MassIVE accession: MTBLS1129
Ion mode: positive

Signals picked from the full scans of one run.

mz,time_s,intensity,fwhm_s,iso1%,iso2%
128.019,18,2.2e5,2,-,-
123.039,18,6.6e4,2,-,-
260.010,18,4.2e4,1,-,-
245.234,18,3.6e4,2,12,-
151.033,18,3.4e4,2,16,16
187.055,18,3.0e4,2,18,-
110.008,18,3.5e5,1,12,12
223.990,18,9.2e4,1,-,-
243.999,18,3.7e4,2,-,-
82.012,18,3.4e4,2,13,-
225.988,18,2.6e4,1,-,-
114.101,18,2.5e4,2,-,-
147.111,19,1.5e5,2,-,-
130.085,19,8.6e5,1,-,-
315.190,19,2.1e5,1,22,12
84.080,19,1.0e5,1,-,-
331.165,19,3.5e4,2,-,-
521.238,19,7.4e4,1,-,-
337.170,19,6.7e4,1,-,-
505.263,19,4.6e4,1,-,-
353.145,19,4.3e4,1,-,-
169.093,19,3.1e4,1,-,-
459.103,20,2.5e5,1,-,-
443.130,20,1.9e5,1,-,-
191.075,20,1.8e5,2,7,-
543.230,20,1.7e5,1,17,-
375.140,20,1.2e5,1,-,-
391.113,20,1.1e5,2,-,-
359.166,20,4.7e4,1,-,-
568.167,20,4.3e4,1,-,-
427.154,20,4.0e4,1,-,-
384.104,20,3.6e4,1,-,-
189.159,20,3.5e4,2,-,-
178.058,20,3.2e4,2,-,-
529.213,20,2.6e4,1,-,-
223.026,20,5.3e5,1,-,-
207.051,20,3.2e5,2,-,-
235.056,20,2.0e5,2,-,-
231.988,20,1.7e5,1,-,-
216.014,20,1.5e5,1,-,-
475.077,20,1.2e5,1,-,-
343.025,20,6.4e4,1,-,-
374.975,20,6.2e4,1,-,-
487.109,20,5.2e4,1,-,-
468.067,20,4.7e4,1,-,-
200.039,20,4.7e4,2,-,-
407.088,20,3.7e4,1,-,-
587.210,20,3.4e4,1,-,-
452.092,20,2.9e4,1,-,-
291.012,20,2.6e4,1,-,-
477.075,20,2.5e4,1,-,-
251.029,20,3.9e5,1,-,-
213.074,20,7.2e4,1,-,-
219.083,20,7.1e4,2,-,-
197.101,20,3.0e4,2,-,-
196.048,20,2.6e4,1,-,-
196.877,21,5.0e4,1,-,-
212.851,21,4.3e4,1,-,-
175.119,21,3.6e6,2,7,-
296.067,21,2.5e5,1,7,-
158.092,21,2.1e5,2,6,-
175.357,21,7.7e4,2,-,-
432.222,21,3.9e4,1,-,-
157.108,21,2.7e4,2,-,-
104.106,21,2.0e6,2,5,-
156.076,21,2.0e5,2,-,-
110.070,21,1.6e5,2,-,-
280.092,21,6.4e4,1,-,-
307.162,21,2.6e4,2,-,-
189.134,21,2.5e4,1,-,-
184.074,22,1.7e5,2,5,-
272.122,22,8.2e4,2,-,-
258.110,22,2.2e6,2,8,-
291.133,22,5.6e5,1,-,-
162.112,22,4.3e5,2,6,1
130.049,22,3.5e5,1,5,-
273.122,22,1.1e5,1,-,-
159.076,22,6.0e4,1,-,-
258.400,22,4.6e4,1,-,-
292.132,22,4.4e4,2,-,-
84.042,22,4.3e4,2,-,-
304.162,22,3.4e4,2,-,-
148.060,22,9.0e4,1,-,-
118.086,22,8.5e4,2,-,-
203.150,22,1.6e6,2,7,-
132.077,22,1.5e6,2,3,-
275.162,22,1.6e5,2,-,-
264.118,22,6.9e4,2,7,-
146.117,23,1.3e5,1,-,-
90.053,23,7.4e4,2,3,-
116.071,23,3.1e5,2,4,-
287.246,23,1.3e5,2,-,-
244.078,23,2.8e4,2,-,-
144.101,23,1.2e5,2,-,-
128.069,23,3.9e4,2,-,-
361.185,24,2.0e5,2,12,3
98.983,24,6.6e4,3,-,-
228.097,24,5.2e4,2,-,-
150.077,24,4.8e4,2,-,-
303.167,24,4.2e4,1,-,-
160.131,24,3.6e4,1,-,-
277.100,24,3.3e4,1,-,-
378.081,24,3.2e4,2,12,-
172.097,24,3.1e4,1,-,-
286.151,24,3.0e4,2,-,-
282.119,24,3.8e4,2,-,-
247.141,24,9.2e4,2,-,-
204.123,24,8.9e4,1,8,-
130.086,27,6.1e4,7,7,-
177.957,27,9.5e4,9,-,-
125.985,30,3.6e4,6,4,-
158.025,30,2.6e4,4,-,-
84.959,31,9.7e5,1,-,-
279.095,31,7.4e4,2,-,-
97.990,31,3.7e4,1,-,-
202.039,32,3.3e4,3,-,-
267.059,32,1.5e5,2,-,-
263.008,32,1.3e5,2,-,-
268.060,32,7.0e4,1,-,-
189.125,32,3.4e4,3,-,-
113.036,33,4.9e5,2,-,-
361.184,33,1.8e5,2,12,2
313.051,33,7.6e4,2,10,9
196.988,33,5.5e4,2,-,-
139.050,33,3.4e4,2,-,-
248.958,33,3.2e4,2,-,-
192.009,33,3.0e4,2,-,-
124.040,33,1.4e6,2,4,-
174.992,34,8.1e4,3,-,-
169.036,34,4.6e4,2,-,-
226.961,34,2.8e4,3,-,-
204.124,34,1.3e5,2,8,-
219.017,34,9.2e4,2,-,-
232.119,34,4.6e4,2,10,-
278.037,34,2.5e4,2,-,-
133.033,34,9.0e5,2,4,3
150.059,34,2.9e5,2,5,4
337.056,34,8.3e4,2,11,-
286.151,35,4.2e4,2,-,-
324.043,35,1.2e5,2,11,4
159.029,35,1.6e5,3,5,-
137.050,36,4.3e6,3,-,-
138.050,36,6.8e5,3,-,-
119.037,36,2.3e5,3,-,-
247.141,36,2.0e5,3,10,-
409.005,36,8.5e4,3,11,-
357.037,36,8.4e4,2,18,-
311.034,36,8.1e4,2,-,-
272.970,36,5.7e4,4,-,-
193.004,36,3.3e4,3,-,-
137.166,36,6.2e5,3,1,-
220.999,36,2.3e5,3,6,-
137.318,36,1.6e5,3,-,-
110.036,36,7.6e4,3,4,-
374.028,36,4.7e4,2,-,-
205.021,36,3.2e4,3,21,14
166.073,38,4.3e4,3,8,-
214.090,39,4.1e4,3,-,-
282.122,40,2.6e5,3,-,-
150.077,40,8.1e4,3,6,-
510.009,41,3.5e4,3,16,-
172.014,41,3.0e4,4,13,-
418.002,41,2.7e4,4,11,-
288.962,41,2.5e4,5,-,-
153.043,41,2.9e6,4,-,-
136.016,41,2.1e5,3,-,-
130.050,41,1.6e5,4,-,-
154.041,41,1.5e5,3,6,-
320.030,41,1.4e5,3,9,-
110.036,41,1.3e5,3,4,-
343.026,41,9.0e4,3,-,-
236.995,41,9.0e4,5,-,-
449.072,41,8.8e4,3,16,-
426.080,41,5.7e4,3,16,-
297.041,41,5.5e4,3,13,-
472.063,41,4.7e4,3,-,-
153.330,41,4.5e4,3,-,-
366.035,41,4.2e4,3,17,-
487.019,41,3.4e4,3,16,-
338.041,41,3.1e4,3,-,-
214.003,42,4.2e4,3,-,-
202.180,45,7.5e4,3,11,-
214.091,46,5.3e4,6,12,-
125.987,46,8.3e4,6,-,-
84.960,46,3.4e4,7,-,-
143.998,47,7.1e4,6,-,-
206.048,47,4.1e4,4,9,5
329.030,48,5.3e4,3,13,3
113.035,48,2.7e4,3,-,-
269.160,49,7.8e4,2,-,-
266.033,49,5.9e4,2,-,-
182.084,50,7.6e5,4,-,-
401.103,50,9.0e4,2,17,3
464.099,50,3.3e4,3,18,4
136.078,50,2.2e6,4,6,-
165.057,50,1.2e6,4,7,-
119.051,50,1.2e6,3,6,-
123.046,50,1.1e6,3,5,-
91.056,50,4.0e5,3,5,-
95.051,50,2.9e5,3,4,-
121.065,50,6.3e4,3,7,-
582.176,50,4.5e4,2,25,5
499.074,50,3.1e4,3,18,7
318.001,50,2.7e4,4,10,-
620.123,50,2.6e4,3,29,-
645.170,50,2.5e4,3,24,6
147.046,51,9.2e5,3,6,-
118.066,51,1.1e5,3,-,-
117.058,51,2.8e4,3,-,-
103.055,51,2.6e4,3,-,-
338.056,51,3.9e5,3,10,2
267.059,51,1.3e5,5,8,-
183.085,51,5.6e4,4,9,-
322.079,51,3.1e4,2,24,15
275.009,51,3.5e5,3,6,-
401.049,51,9.0e4,2,12,-
156.982,51,7.7e4,3,-,-
259.031,51,4.5e4,3,-,-
198.007,51,2.9e4,4,6,-
216.017,51,2.9e4,3,-,-
430.981,52,4.9e4,3,12,-
204.064,52,5.9e4,5,-,-
248.152,53,8.7e4,2,-,-
288.075,53,1.1e5,2,9,2
351.122,53,3.5e4,3,15,-
137.047,53,6.5e4,6,-,-
86.098,54,9.9e4,10,6,-
432.238,54,7.7e4,3,-,-
143.998,56,3.0e4,3,-,-
416.262,58,4.5e4,4,31,20
432.239,58,4.1e5,4,14,2
132.102,58,1.7e5,7,6,-
347.149,58,1.1e5,5,14,2
470.185,58,8.5e4,5,16,-
454.216,58,3.7e4,4,24,6
301.147,58,1.9e5,4,8,-
319.155,58,9.2e4,5,10,-
399.113,59,6.2e4,5,12,-
216.056,60,1.1e5,8,7,-
214.919,61,9.9e5,1,-,-
84.959,61,9.5e5,1,-,-
186.923,61,2.1e5,3,-,-
298.044,61,1.0e5,2,-,-
232.929,61,9.9e4,2,-,-
279.094,61,6.3e4,2,9,-
316.055,61,3.8e4,1,-,-
241.980,61,3.3e4,3,-,-
211.003,65,5.5e4,3,5,-
127.052,66,1.9e5,3,-,-
246.135,72,2.8e4,4,11,-
280.092,72,3.7e4,6,-,-
152.057,89,2.6e4,6,-,-
137.047,89,1.6e5,5,5,-
291.070,89,1.5e5,6,9,1
307.044,90,5.8e4,7,10,8
214.918,91,1.0e6,1,4,-
84.959,91,9.6e5,1,1,-
474.838,91,2.0e5,3,-,-
298.043,91,1.0e5,1,-,-
238.885,91,1.0e5,2,-,-
232.929,91,1.0e5,1,-,-
279.092,91,5.2e4,2,-,-
241.980,91,3.6e4,2,-,-
316.053,91,3.5e4,1,13,-
88.952,91,3.0e4,2,-,-
214.091,92,7.0e4,51,-,-
141.959,92,2.6e4,51,-,-
110.009,93,2.9e4,51,-,-
158.028,97,2.7e4,52,-,-
143.998,103,1.3e5,46,-,-
137.047,107,6.8e4,3,5,-
275.077,107,6.1e4,3,-,-
291.049,107,2.9e4,4,12,-
188.068,107,8.4e4,3,7,-
410.166,109,3.2e4,3,19,3
192.066,110,4.3e4,3,11,-
146.061,110,2.5e4,3,-,-
125.987,111,1.4e5,49,3,-
97.992,112,3.1e4,47,-,-
149.061,113,5.6e4,5,-,-
121.086,114,6.1e5,4,2,-
120.336,114,1.1e5,4,-,-
120.879,114,4.3e4,3,-,-
204.034,114,3.3e4,4,8,-
120.084,114,3.5e6,5,-,-
103.057,114,1.6e6,3,7,1
369.114,114,5.4e5,3,14,2
118.066,114,3.3e5,3,-,-
572.138,114,2.4e5,2,21,4
95.051,114,2.2e5,3,5,-
534.192,114,1.8e5,2,23,4
102.048,114,1.7e5,3,-,-
119.073,114,9.0e4,3,-,-
518.211,114,4.6e4,2,37,22
388.088,114,4.2e4,3,39,-
117.059,114,4.0e4,3,-,-
391.093,114,3.7e4,3,16,-
556.168,114,3.3e4,2,36,-
470.627,114,3.1e4,3,51,-
564.150,114,3.0e4,3,66,-
759.193,114,2.6e4,2,37,11
467.081,114,2.5e4,3,19,6
91.056,114,8.9e4,3,7,-
77.040,114,4.6e4,3,6,-
93.070,114,3.7e4,4,10,-
250.038,114,1.2e5,4,10,-
247.128,115,3.4e4,2,11,-
281.075,115,3.0e4,3,-,-
307.064,115,7.1e4,2,10,-
166.087,116,6.2e5,5,8,1
153.041,116,5.6e4,2,6,-
320.096,118,4.4e5,2,9,-
152.058,118,3.5e5,2,5,-
336.069,118,5.2e4,2,11,6
617.202,118,5.0e4,1,21,4
298.115,118,3.6e4,3,13,-
488.235,118,1.6e5,2,17,3
263.596,118,3.7e4,2,24,-
602.192,119,6.8e4,2,21,-
305.087,119,4.2e5,2,9,1
137.047,119,2.2e5,2,4,-
587.183,119,1.8e5,1,20,3
321.059,119,5.2e4,2,11,8
143.998,121,8.2e4,22,-,-
214.918,121,9.9e5,1,4,-
84.959,121,9.0e5,1,-,-
186.923,121,1.9e5,2,-,-
344.878,121,1.8e5,2,-,-
232.928,121,9.9e4,2,-,-
279.093,121,5.4e4,3,-,-
316.054,121,2.6e4,2,-,-
88.951,121,2.5e4,2,-,-
214.091,121,5.2e4,24,-,-
326.146,122,8.1e4,2,12,-
194.104,122,7.6e4,2,-,-
427.224,122,7.6e4,2,38,-
308.086,122,2.5e4,2,-,-
311.123,123,6.0e4,2,15,-
295.129,124,2.9e4,2,-,-
280.126,125,6.7e4,2,11,-
260.149,125,3.4e4,3,-,-
172.073,126,1.4e6,2,5,-
128.047,126,3.7e5,2,-,-
239.085,127,8.5e4,2,11,5
261.067,127,7.0e4,2,-,-
217.107,127,1.4e5,2,-,-
220.120,127,8.5e4,2,-,-
258.064,127,3.3e4,2,-,-
242.100,127,3.2e4,2,-,-
230.141,127,7.1e4,2,13,-
334.113,128,2.3e5,2,10,1
180.088,128,7.9e4,2,-,-
350.085,128,3.8e4,2,13,8
312.131,128,3.0e4,2,16,-
384.116,128,4.5e4,2,-,-
260.149,129,2.7e4,2,-,-
247.128,129,4.9e4,2,-,-
209.129,130,2.2e5,2,10,-
243.133,131,2.7e4,2,-,-
289.153,131,5.6e4,2,13,-
408.883,131,2.6e4,2,59,-
267.173,132,2.5e6,2,13,1
267.467,132,5.2e4,2,-,-
260.149,132,5.0e4,2,13,-
365.213,134,8.4e4,2,36,-
302.195,134,3.1e4,2,13,-
331.072,135,2.4e5,2,9,-
185.014,135,1.2e5,2,5,-
226.040,135,9.7e4,2,7,-
244.050,135,4.8e4,2,8,-
315.093,135,4.0e4,1,24,-
210.062,135,3.9e4,2,21,15
166.039,135,3.2e4,2,13,-
369.017,135,2.9e4,2,13,-
203.024,135,2.7e4,2,-,-
296.136,136,5.8e5,2,10,-
229.155,136,6.7e4,2,-,-
164.094,136,6.7e4,2,-,-
902.339,137,5.7e4,2,75,-
181.072,137,3.0e4,2,9,-
142.977,137,2.5e4,22,-,-
125.987,138,1.6e5,22,3,-
261.130,138,5.9e4,3,-,-
97.992,138,4.1e4,23,-,-
214.918,138,3.2e4,3,-,-
148.113,139,3.0e4,2,13,-
243.047,140,6.7e4,2,-,-
466.107,140,2.9e4,3,56,-
188.076,140,4.9e6,2,-,-
146.062,140,2.7e6,2,9,-
144.082,140,2.1e6,2,7,-
118.066,140,1.9e6,2,6,-
189.074,140,1.5e6,2,7,-
170.060,140,8.4e5,2,8,-
188.212,140,6.4e5,3,15,-
117.059,140,4.7e5,2,-,-
143.074,140,4.6e5,2,-,-
115.055,140,3.6e5,2,10,-
447.136,140,3.1e5,2,18,2
159.093,140,3.1e5,2,-,-
